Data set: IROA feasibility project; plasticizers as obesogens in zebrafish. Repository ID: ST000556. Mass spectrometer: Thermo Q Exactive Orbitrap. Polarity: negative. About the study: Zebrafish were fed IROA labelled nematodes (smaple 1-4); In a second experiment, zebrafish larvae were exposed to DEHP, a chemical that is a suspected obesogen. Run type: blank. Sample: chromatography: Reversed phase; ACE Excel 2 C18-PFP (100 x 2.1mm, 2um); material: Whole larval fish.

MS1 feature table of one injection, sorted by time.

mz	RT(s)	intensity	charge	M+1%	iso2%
100.988	391	2.2e4	-	-	-
126.019	391	5.4e4	-	-	-
200.084	391	3.1e4	-	-	-
191.057	391	2.0e4	-	-	-
210.096	391	1.7e4	-	-	-
217.111	392	5.6e4	-	-	-
88.966	392	7.0e4	-	-	-
242.042	392	3.6e4	-	-	-
159.066	393	1.6e4	-	-	-
115.051	394	1.8e4	-	-	-
171.041	394	8.4e4	-	-	-
92.007	394	6.6e4	-	-	-
308.915	395	1.9e4	-	-	-
88.966	396	6.1e4	-	-	-
89.024	396	3.5e4	-	-	-
97.040	396	5.9e4	-	-	-
181.025	396	1.7e4	-	-	-
128.010	396	1.7e4	-	-	-
105.019	396	2.8e4	-	-	-
129.031	397	8.4e4	-	-	-
89.077	397	3.1e4	-	-	-
183.040	397	2.8e4	-	-	-
184.036	397	2.2e4	-	-	-
175.036	397	1.8e4	-	-	-
98.024	398	1.4e5	-	-	-
219.088	398	2.1e4	-	-	-
92.025	399	1.3e5	-	-	-
189.052	399	1.6e4	-	-	-
92.007	399	7.3e4	-	-	-
199.007	399	4.0e4	-	-	-
95.024	399	5.2e4	-	-	-
112.015	399	2.4e4	-	-	-
88.966	400	5.8e4	-	-	-
188.093	400	1.7e4	-	-	-
222.096	401	1.5e5	1	18	-
229.111	401	3.0e4	-	-	-
162.041	401	1.6e4	-	-	-
298.101	401	2.5e4	-	-	-
198.051	401	3.0e4	-	-	-
75.008	401	1.0e5	-	-	-
127.999	401	1.7e4	-	-	-
145.026	402	3.4e4	-	-	-
157.025	402	9.0e4	-	-	-
186.052	402	2.1e4	-	-	-
214.047	402	1.8e4	-	-	-
154.026	402	1.7e4	-	-	-
92.025	403	1.2e5	-	-	-
89.075	403	6.8e4	-	-	-
88.899	403	5.6e4	-	-	-
234.096	403	3.1e4	-	-	-
173.056	403	2.2e4	-	-	-
242.114	403	6.5e4	-	-	-
128.035	403	3.6e4	-	-	-
178.977	403	3.2e4	-	-	-
159.041	404	3.3e4	-	-	-
131.046	404	2.5e4	-	-	-
146.046	404	2.8e4	-	-	-
187.061	404	4.3e4	-	-	-
226.047	404	2.4e4	-	-	-
136.015	404	1.7e4	-	-	-
100.040	405	3.5e4	-	-	-
255.048	405	2.4e4	-	-	-
92.007	406	7.0e4	-	-	-
147.041	407	2.1e4	-	-	-
114.019	407	1.8e5	-	-	-
242.114	407	1.1e5	-	-	-
234.096	407	6.3e4	1	15	-
269.855	407	1.7e4	-	-	-
88.902	408	3.4e4	-	-	-
124.015	408	1.9e4	-	-	-
89.075	408	6.1e4	-	-	-
225.038	408	1.7e4	-	-	-
124.028	409	3.6e4	-	-	-
238.091	409	2.1e4	-	-	-
246.109	409	6.2e4	-	-	-
88.965	410	4.9e4	-	-	-
168.041	411	4.2e4	-	-	-
272.124	412	4.3e4	-	-	-
92.025	412	1.3e5	-	-	-
264.107	412	2.4e4	-	-	-
97.040	413	6.7e4	-	-	-
340.113	413	2.1e4	-	-	-
242.114	413	1.9e5	-	-	-
234.096	413	9.1e4	1	15	-
241.111	413	1.7e4	-	-	-
222.096	413	1.5e5	1	16	-
135.020	413	2.7e4	-	-	-
143.046	414	6.0e4	-	-	-
89.075	414	4.2e4	-	-	-
229.111	414	2.9e4	-	-	-
298.101	414	2.9e4	-	-	-
88.901	414	2.5e4	-	-	-
253.058	414	1.8e4	-	-	-
99.019	414	1.2e5	-	-	-
102.019	414	9.1e4	-	-	-
88.899	414	3.1e4	-	-	-
212.067	414	1.8e4	-	-	-
166.025	414	1.7e4	-	-	-
196.036	415	1.9e4	-	-	-
127.040	415	1.1e5	-	-	-
95.025	415	6.1e4	-	-	-
156.041	415	3.3e4	-	-	-
185.057	415	2.2e4	-	-	-
162.031	415	1.9e4	-	-	-
88.966	415	4.8e4	-	-	-
210.052	415	2.9e4	-	-	-
200.068	415	1.7e4	-	-	-
153.030	416	6.9e4	-	-	-
111.020	416	1.5e5	-	-	-
137.036	416	1.1e5	-	-	-
155.046	416	5.9e4	-	-	-
180.041	416	5.6e4	-	-	-
110.024	416	5.2e4	-	-	-
182.057	416	4.2e4	-	-	-
150.031	416	4.1e4	-	-	-
101.035	416	2.0e4	-	-	-
157.051	416	1.7e4	-	-	-
92.025	416	1.2e5	-	-	-
117.030	416	2.2e4	-	-	-
165.041	416	1.6e4	-	-	-
96.960	417	5.2e4	-	-	-
199.061	417	1.8e4	-	-	-
123.020	418	9.9e4	-	-	-
170.057	418	3.4e4	-	-	-
98.036	419	2.2e4	-	-	-
95.025	419	6.7e4	-	-	-
87.020	420	1.9e4	-	-	-
89.075	421	4.2e4	-	-	-
82.029	421	3.0e4	-	-	-
88.899	421	2.7e4	-	-	-
91.030	421	2.6e4	-	-	-
88.966	421	4.4e4	-	-	-
95.025	421	6.1e4	-	-	-
88.901	421	2.5e4	-	-	-
231.087	421	3.5e4	-	-	-
84.028	421	2.2e4	-	-	-
166.051	422	3.5e4	-	-	-
112.040	422	2.0e4	-	-	-
196.072	422	1.7e4	-	-	-
167.032	423	7.8e4	-	-	-
229.002	423	3.2e4	-	-	-
92.025	423	1.1e5	-	-	-
92.007	423	7.0e4	-	-	-
213.038	423	3.3e4	-	-	-
88.899	423	2.7e4	-	-	-
235.020	423	2.5e4	-	-	-
89.010	423	3.9e4	-	-	-
171.012	423	3.0e4	-	-	-
264.107	423	2.0e4	-	-	-
272.124	424	4.3e4	-	-	-
92.007	424	6.2e4	-	-	-
129.056	426	1.4e5	1	7	-
197.043	426	3.7e4	-	-	-
259.013	426	1.8e4	-	-	-
92.007	426	7.3e4	-	-	-
227.104	426	2.6e4	-	-	-
89.075	427	3.8e4	-	-	-
88.899	427	3.4e4	-	-	-
185.045	427	2.7e4	-	-	-
120.020	427	2.3e4	-	-	-
217.108	427	2.1e4	-	-	-
141.056	427	2.1e4	-	-	-
88.902	427	1.9e4	-	-	-
180.900	427	1.7e4	-	-	-
95.025	428	6.2e4	-	-	-
107.025	428	1.2e5	-	-	-
108.020	428	9.2e4	-	-	-
112.989	428	5.1e4	-	-	-
119.025	428	3.2e4	-	-	-
199.007	428	2.7e4	-	-	-
209.009	428	1.7e4	-	-	-
280.102	429	5.0e4	-	-	-
288.120	429	1.0e5	-	-	-
88.966	430	3.8e4	-	-	-
217.108	430	1.7e4	-	-	-
263.113	430	1.9e4	-	-	-
92.007	431	6.7e4	-	-	-
181.992	431	1.7e4	-	-	-
231.087	431	3.9e4	-	-	-
92.007	432	6.5e4	-	-	-
139.051	432	3.7e4	-	-	-
272.124	432	6.7e4	-	-	-
264.107	432	3.1e4	-	-	-
89.075	433	3.2e4	-	-	-
88.899	433	2.3e4	-	-	-
217.962	433	2.5e4	-	-	-
189.077	434	3.5e4	-	-	-
219.088	434	7.3e4	-	-	-
92.007	434	6.6e4	-	-	-
201.077	436	2.8e4	-	-	-
160.842	437	3.9e4	-	-	-
231.087	437	4.4e4	-	-	-
221.068	438	1.8e4	-	-	-
245.103	438	6.2e4	-	-	-
255.048	439	2.1e4	-	-	-
143.071	439	1.4e5	1	7	-
187.061	439	1.2e5	1	9	-
189.983	439	3.2e4	2	19	-
157.051	439	2.0e4	-	-	-
92.007	441	6.6e4	-	-	-
260.125	441	2.1e4	-	-	-
318.130	441	1.8e4	-	-	-
245.103	441	6.0e4	-	-	-
288.120	441	2.7e4	-	-	-
136.863	442	1.3e5	-	-	-
223.798	442	1.7e4	-	-	-
125.900	442	6.8e4	-	-	-
114.936	442	4.4e4	-	-	-
89.010	442	2.5e4	-	-	-
127.897	442	1.8e4	-	-	-
123.902	442	1.0e5	-	-	-
182.921	442	2.3e4	-	-	-
138.860	442	1.9e4	-	-	-
226.966	442	1.7e4	-	-	-
116.934	443	2.4e4	-	-	-
180.923	443	3.2e4	-	-	-
226.928	443	2.5e4	-	-	-
112.989	444	4.9e4	-	-	-
202.991	444	1.9e4	-	-	-
95.025	445	5.9e4	-	-	-
146.939	446	1.1e5	-	-	-
190.928	446	1.3e5	-	-	-
199.062	446	3.0e4	-	-	-
92.007	447	7.0e4	-	-	-
160.052	447	1.7e4	-	-	-
176.960	448	3.4e4	-	-	-
263.113	449	2.2e4	-	-	-
217.108	449	3.1e4	-	-	-
158.979	450	9.0e4	-	-	-
372.902	450	1.9e4	-	-	-
92.007	451	7.1e4	-	-	-
95.025	451	5.5e4	-	-	-
203.092	451	2.0e4	-	-	-
175.959	452	8.6e4	-	-	-
166.924	452	5.7e4	-	-	-
178.948	452	5.5e4	-	-	-
258.915	452	1.7e4	-	-	-
244.130	452	2.9e4	-	-	-
231.087	452	6.8e4	-	-	-
214.082	452	4.9e4	-	-	-
107.044	452	2.3e4	-	-	-
137.047	452	2.0e4	-	-	-
169.051	453	5.2e4	-	-	-
225.038	453	3.2e4	-	-	-
125.061	453	2.3e4	-	-	-
286.152	454	3.6e4	-	-	-
363.235	454	1.9e4	-	-	-
278.134	454	1.8e4	-	-	-
164.957	454	6.5e4	-	-	-
203.056	454	2.2e4	-	-	-
172.097	455	4.8e4	-	-	-
304.914	456	6.5e4	-	-	-
112.989	456	5.2e4	-	-	-
245.103	456	8.3e4	1	11	-
92.007	456	7.4e4	-	-	-
131.071	456	4.3e4	-	-	-
162.839	456	3.4e4	-	-	-
164.927	456	1.7e5	-	-	-
238.931	456	2.0e4	-	-	-
263.113	456	3.3e4	-	-	-
316.947	456	2.5e4	-	-	-
176.952	456	1.8e4	-	-	-
378.919	457	2.5e4	-	-	-
275.150	457	2.1e4	-	-	-
310.930	457	5.6e4	-	-	-
215.092	457	3.0e4	-	-	-
232.915	457	2.9e4	-	-	-
138.067	457	1.9e4	-	-	-
180.973	458	1.5e5	-	-	-
248.960	458	7.7e4	-	-	-
270.145	458	4.8e4	-	-	-
262.128	458	3.8e4	-	-	-
129.976	458	3.2e4	-	-	-
171.002	458	1.7e4	-	-	-
154.974	458	1.8e4	-	-	-
342.076	458	7.3e4	-	-	-
187.061	458	4.4e4	-	-	-
291.079	458	4.0e4	-	-	-
404.047	458	2.6e4	-	-	-
336.060	459	1.5e5	1	24	-
99.019	459	7.7e4	-	-	-
231.087	459	4.4e4	-	-	-
273.083	459	2.9e4	-	-	-
503.176	459	2.8e4	-	-	-
149.046	459	2.7e4	-	-	-
75.029	459	1.9e4	-	-	-
228.082	459	1.9e4	-	-	-
162.067	459	1.7e4	-	-	-
264.060	459	1.7e5	1	20	31
116.035	459	1.0e5	-	-	-
259.119	459	7.5e4	-	-	-
243.087	459	4.8e4	-	-	-
672.302	459	4.1e4	-	-	-
318.079	459	3.6e4	-	-	-
76.030	459	2.9e4	-	-	-
326.060	459	2.4e4	-	-	-
161.082	459	2.1e4	-	-	-
131.998	459	2.0e4	-	-	-
504.178	459	1.7e4	-	-	-
326.029	459	1.7e4	-	-	-
173.082	459	1.6e4	-	-	-
125.036	459	1.7e5	-	-	-
242.078	459	1.1e5	-	-	-
252.106	459	9.5e4	1	20	-
181.014	459	8.4e4	-	-	-
132.995	459	8.4e4	-	-	-
680.317	459	5.7e4	1	57	82
244.074	459	4.0e4	-	-	-
117.019	459	3.9e4	-	-	-
185.082	459	3.2e4	-	-	-
673.303	459	3.1e4	-	-	-
116.025	459	2.9e4	-	-	-
271.141	459	2.9e4	-	-	-
132.057	459	2.9e4	-	-	-
241.072	459	2.5e4	-	-	-
339.166	459	2.3e4	-	-	-
288.120	459	2.2e4	-	-	-
459.185	459	2.1e4	-	-	-
419.217	459	1.9e4	-	-	-
304.077	459	1.8e4	-	-	-
215.116	459	1.8e5	-	-	-
122.036	459	1.7e5	-	-	-
152.047	459	1.5e5	-	-	-
505.179	459	1.3e5	1	21	-
442.206	459	1.2e5	-	-	-
212.112	459	1.1e5	-	-	-
511.198	459	9.3e4	-	-	-
134.036	459	8.0e4	-	-	-
252.093	459	7.8e4	-	-	-
116.050	459	7.0e4	-	-	-
124.051	459	6.8e4	-	-	-
326.096	459	6.8e4	-	-	-
110.036	459	6.5e4	-	-	-
674.299	459	6.5e4	1	34	-
214.447	459	6.1e4	-	-	-
126.031	459	6.1e4	-	-	-
273.098	459	6.1e4	-	-	-
164.047	459	6.1e4	-	-	-
121.041	459	4.9e4	-	-	-
133.014	459	4.8e4	-	-	-
163.063	459	4.7e4	-	-	-
688.339	459	4.4e4	-	-	-
166.062	459	4.3e4	-	-	-
258.109	459	4.1e4	-	-	-
130.041	459	4.0e4	-	-	-
194.056	459	3.6e4	-	-	-
512.195	459	3.5e4	-	-	-
418.209	459	3.5e4	-	-	-
497.159	459	3.4e4	1	51	-
206.411	459	3.2e4	-	-	-
210.973	459	3.1e4	-	-	-
230.114	459	3.1e4	-	-	-
161.046	459	3.1e4	-	-	-
412.203	459	3.1e4	-	-	-
228.099	459	2.8e4	-	-	-
193.073	459	2.8e4	-	-	-
178.062	459	2.7e4	-	-	-
440.191	459	2.5e4	-	-	-
427.239	459	2.4e4	-	-	-
237.063	459	2.2e4	-	-	-
157.062	459	2.2e4	-	-	-
349.092	459	2.1e4	-	-	-
133.052	459	2.0e4	-	-	-
75.030	459	1.9e4	-	-	-
303.109	459	1.7e4	-	-	-
450.227	459	1.8e5	-	-	-
124.077	459	1.3e5	-	-	-
136.051	459	1.1e5	-	-	-
140.047	459	9.7e4	-	-	-
92.007	459	7.7e4	-	-	-
312.096	459	6.8e4	-	-	-
87.008	459	5.4e4	-	-	-
107.036	459	5.4e4	-	-	-
120.057	459	4.3e4	-	-	-
334.079	459	4.1e4	-	-	-
666.284	459	4.0e4	-	-	-
212.104	459	3.8e4	-	-	-
94.980	459	3.7e4	-	-	-
154.062	459	3.6e4	-	-	-
179.057	459	3.5e4	-	-	-
152.100	459	3.2e4	-	-	-
150.067	459	3.2e4	-	-	-
217.072	459	2.9e4	-	-	-
169.126	459	2.8e4	-	-	-
249.093	459	2.7e4	-	-	-
259.082	459	2.5e4	-	-	-
167.046	459	2.2e4	-	-	-
287.114	459	2.2e4	-	-	-
151.063	459	2.1e4	-	-	-
145.085	459	1.8e4	-	-	-
513.198	460	1.2e5	-	-	-
459.259	460	1.1e5	-	-	-
280.107	460	8.8e4	-	-	-
148.051	460	6.2e4	-	-	-
236.102	460	4.4e4	-	-	-
302.088	460	3.9e4	-	-	-
473.221	460	3.9e4	-	-	-
343.073	460	3.2e4	-	-	-
131.036	460	3.1e4	-	-	-
388.067	460	3.0e4	-	-	-
